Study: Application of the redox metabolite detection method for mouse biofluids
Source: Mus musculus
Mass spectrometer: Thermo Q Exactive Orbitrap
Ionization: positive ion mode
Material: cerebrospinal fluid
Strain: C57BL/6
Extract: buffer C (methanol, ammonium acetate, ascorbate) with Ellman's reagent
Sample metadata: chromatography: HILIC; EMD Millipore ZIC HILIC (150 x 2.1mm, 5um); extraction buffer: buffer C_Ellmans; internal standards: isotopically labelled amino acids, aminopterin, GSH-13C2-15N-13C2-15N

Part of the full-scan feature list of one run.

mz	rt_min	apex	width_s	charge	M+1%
220.177	10.84	2.1e4	22	-	-
274.974	10.88	1.2e5	35	-	-
231.011	10.88	1.1e5	15	-	-
334.076	10.88	1.1e5	17	-	-
626.030	10.88	8.3e4	15	-	-
599.003	10.88	7.6e4	20	-	-
566.027	10.88	7.5e4	22	-	-
331.076	10.88	5.2e4	22	-	-
599.997	10.88	4.2e4	26	-	-
374.062	10.88	4.1e4	81	-	-
293.097	10.88	4.0e4	22	-	-
321.092	10.88	3.6e4	24	-	-
260.076	10.88	3.6e4	15	-	-
141.091	10.88	3.4e4	79	-	-
244.190	10.88	3.0e4	39	-	-
379.134	10.88	3.0e4	9	-	-
280.104	10.88	2.8e4	20	-	-
178.123	10.88	2.7e4	42	-	-
106.086	10.88	2.7e4	9	-	-
168.138	10.88	2.7e4	9	-	-
278.087	10.88	2.5e4	17	-	-
291.082	10.88	2.3e4	11	-	-
126.103	10.88	2.2e4	13	-	-
109.101	10.88	2.1e4	9	-	-
476.980	10.91	8.8e4	13	-	-
387.064	10.91	8.2e4	24	-	-
268.966	10.91	5.4e4	22	-	-
602.956	10.91	5.3e4	26	-	-
504.980	10.91	5.2e4	17	-	-
162.998	10.91	5.1e4	24	-	-
356.058	10.91	4.9e4	15	-	-
294.006	10.91	4.8e4	26	-	-
216.018	10.91	4.5e4	26	-	-
461.002	10.91	4.0e4	11	-	-
200.040	10.91	3.9e4	15	-	-
241.067	10.91	3.5e4	11	-	-
120.065	10.91	3.3e4	20	-	-
364.136	10.91	3.0e4	11	-	-
120.044	10.91	2.7e4	48	-	-
305.268	10.91	2.6e4	9	-	-
